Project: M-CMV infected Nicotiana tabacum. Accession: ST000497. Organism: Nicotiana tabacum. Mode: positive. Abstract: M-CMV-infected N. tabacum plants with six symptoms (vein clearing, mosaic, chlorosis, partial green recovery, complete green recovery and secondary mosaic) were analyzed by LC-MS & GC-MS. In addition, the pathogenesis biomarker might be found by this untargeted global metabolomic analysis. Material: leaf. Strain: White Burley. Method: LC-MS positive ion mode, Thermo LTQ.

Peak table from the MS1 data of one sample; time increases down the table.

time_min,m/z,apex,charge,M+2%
0.54,739.1,2.2e4,-,-
0.54,444.4,2.2e4,-,-
0.54,432.5,2.1e4,-,-
0.54,502.9,2.1e4,-,-
0.54,265.9,1.9e4,-,-
0.54,320.8,1.8e4,-,-
0.54,188.1,1.8e4,-,-
0.54,646.3,1.7e4,1,-
0.54,651.3,1.7e4,-,-
0.54,510.0,1.7e4,-,-
0.54,961.5,1.7e4,1,-
0.54,274.1,1.7e4,-,-
0.54,438.1,1.6e4,-,-
0.54,539.3,1.6e4,-,-
0.54,627.0,1.6e4,-,-
0.54,818.0,1.6e4,-,-
0.54,766.3,1.6e4,-,-
0.54,484.9,1.6e4,-,-
0.54,724.8,1.6e4,-,-
0.54,380.7,1.6e4,-,-
0.54,554.7,1.6e4,-,-
0.54,275.1,1.5e4,-,-
0.54,511.8,1.4e4,-,-
0.54,429.1,1.3e4,-,-
0.54,989.6,1.3e4,1,-
0.54,266.8,1.3e4,-,-
0.54,694.2,1.3e4,-,-
0.54,755.6,1.3e4,-,-
0.54,540.7,1.3e4,-,-
0.54,487.6,1.2e4,-,-
0.54,287.9,1.1e4,-,-
0.54,830.1,1.1e4,-,-
0.54,591.2,1.1e4,-,-
0.54,272.6,1.1e4,-,-
0.54,425.4,1.1e4,-,-
0.54,424.2,1.0e4,-,-
0.54,984.9,1.0e4,-,-
0.54,494.0,1.0e4,-,-
0.54,566.7,1.0e4,-,-
0.54,780.5,9.8e3,-,-
